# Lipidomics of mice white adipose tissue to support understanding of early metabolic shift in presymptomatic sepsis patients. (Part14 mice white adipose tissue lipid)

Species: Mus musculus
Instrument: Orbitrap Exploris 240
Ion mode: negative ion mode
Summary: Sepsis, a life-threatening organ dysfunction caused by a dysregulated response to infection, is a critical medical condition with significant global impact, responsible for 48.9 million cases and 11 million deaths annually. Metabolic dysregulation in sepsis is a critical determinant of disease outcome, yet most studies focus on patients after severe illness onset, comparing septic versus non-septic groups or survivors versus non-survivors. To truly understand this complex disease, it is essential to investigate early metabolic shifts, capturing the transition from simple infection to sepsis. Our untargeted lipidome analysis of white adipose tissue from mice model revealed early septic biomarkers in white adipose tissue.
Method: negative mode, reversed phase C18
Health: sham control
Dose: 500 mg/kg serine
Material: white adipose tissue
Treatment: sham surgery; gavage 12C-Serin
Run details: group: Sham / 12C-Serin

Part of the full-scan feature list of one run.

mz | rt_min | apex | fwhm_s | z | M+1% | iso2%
483.946 | 0.89 | 9.4e4 | 3 | - | - | -
475.917 | 0.89 | 8.5e4 | 5 | - | - | -
554.869 | 0.89 | 7.3e4 | 10 | - | - | -
427.031 | 0.89 | 7.2e4 | 7 | - | - | -
515.959 | 0.90 | 2.9e5 | 4 | - | - | -
497.034 | 0.90 | 2.7e5 | 4 | 1 | 46 | -
740.042 | 0.90 | 2.6e5 | 3 | - | - | -
535.019 | 0.90 | 1.4e5 | 4 | - | - | -
718.051 | 0.90 | 1.4e5 | 3 | - | - | -
403.048 | 0.90 | 1.3e5 | 3 | - | - | -
592.078 | 0.90 | 1.0e5 | 3 | - | - | -
502.008 | 0.90 | 8.7e4 | 8 | - | - | -
586.820 | 0.90 | 8.5e4 | 8 | - | - | -
489.014 | 0.91 | 4.3e5 | 3 | 1 | 30 | 16
507.939 | 0.91 | 2.2e5 | 3 | - | - | -
353.200 | 0.91 | 1.4e5 | 3 | - | - | -
509.936 | 0.91 | 1.3e5 | 3 | - | - | -
507.025 | 0.91 | 9.0e4 | 3 | - | - | -
431.961 | 0.92 | 2.2e5 | 3 | - | - | -
210.012 | 0.92 | 1.2e5 | 5 | - | - | -
456.963 | 0.92 | 1.1e5 | 3 | - | - | -
441.990 | 0.92 | 1.1e5 | 3 | - | - | -
387.037 | 0.92 | 9.4e4 | 3 | - | - | -
427.921 | 0.93 | 2.6e5 | 4 | - | - | -
592.041 | 0.93 | 1.3e5 | 3 | - | - | -
211.010 | 0.93 | 1.1e5 | 4 | - | - | -
446.934 | 0.93 | 1.1e5 | 3 | - | - | -
501.944 | 0.93 | 8.1e4 | 9 | - | - | -
397.226 | 0.93 | 6.1e4 | 3 | - | - | -
491.998 | 0.95 | 1.2e5 | 4 | - | - | -
481.970 | 0.95 | 8.2e4 | 5 | - | - | -
473.073 | 0.97 | 1.5e5 | 5 | 1 | 33 | -
517.956 | 0.97 | 1.3e5 | 3 | - | - | -
516.960 | 0.97 | 8.6e4 | 8 | - | - | -
404.971 | 0.97 | 6.8e4 | 8 | - | - | -
540.001 | 0.97 | 6.1e4 | 4 | - | - | -
224.027 | 0.98 | 3.7e5 | 5 | 1 | 13 | -
225.025 | 0.98 | 2.6e5 | 5 | - | - | -
293.179 | 0.98 | 2.2e5 | 3 | - | - | -
402.974 | 0.98 | 1.4e5 | 5 | - | - | -
